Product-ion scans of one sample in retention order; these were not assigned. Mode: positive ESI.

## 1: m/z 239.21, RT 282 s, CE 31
[133.14; 225 / 134.18; 41 / 147.11; 999 / 148.16; 167 / 175.16; 920 / 176.25; 217 / 188.09; 44 / 206.04; 27 / 221.06; 217 / 222.17; 64]

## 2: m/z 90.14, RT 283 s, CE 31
[61.06; 87 / 62.03; 409 / 72.15; 999 / 73.09; 54]

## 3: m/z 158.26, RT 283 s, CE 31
[57.18; 35 / 102.12; 999 / 103.14; 50 / 116.21; 68 / 158.16; 25]

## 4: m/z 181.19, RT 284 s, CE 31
[132.32; 47 / 133.19; 636 / 134.11; 999 / 135.12; 270 / 136.17; 26 / 149.07; 159 / 161.02; 24 / 162.02; 44 / 163.11; 54]

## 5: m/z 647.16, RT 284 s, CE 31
[221.18; 622 / 300.24; 785 / 317.62; 901 / 329.24; 719 / 335.35; 721 / 339.66; 999 / 350.68; 655 / 361.80; 687 / 372.76; 651 / 388.06; 630]

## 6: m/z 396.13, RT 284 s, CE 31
[153.06; 999 / 212.10; 280 / 264.34; 179 / 265.00; 497 / 350.20; 492 / 351.10; 246 / 364.02; 176 / 377.13; 401 / 378.18; 223 / 379.21; 286]

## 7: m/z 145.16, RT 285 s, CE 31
[85.14; 999 / 86.16; 66 / 99.16; 42 / 101.04; 25 / 103.08; 52 / 127.06; 543]

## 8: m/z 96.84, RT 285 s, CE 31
[55.23; 869 / 67.07; 28 / 69.10; 999 / 78.30; 71 / 79.19; 355]

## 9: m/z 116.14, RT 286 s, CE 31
[70.08; 999 / 84.09; 139]

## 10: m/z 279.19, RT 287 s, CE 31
[201.07; 999 / 202.10; 106 / 219.05; 35 / 279.09; 97]

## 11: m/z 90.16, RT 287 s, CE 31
[58.12; 30 / 60.10; 20 / 60.87; 95 / 61.88; 506 / 72.14; 999 / 73.16; 49 / 90.01; 27]

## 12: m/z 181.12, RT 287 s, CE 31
[132.18; 45 / 133.14; 601 / 134.13; 999 / 135.14; 214 / 149.10; 164 / 160.95; 24 / 162.07; 43 / 163.09; 61]

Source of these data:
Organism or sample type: Rattus norvegicus
Instrument: Thermo Q Exactive Orbitrap
Material: brain tissue
Method: positive mode, reversed phase C18-PFP
Sample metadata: chromatography: Reversed phase; ACE Excel 2 C18-PFP (100 x 2.1mm, 2um)
Project: Cocaine administration and withdrawal
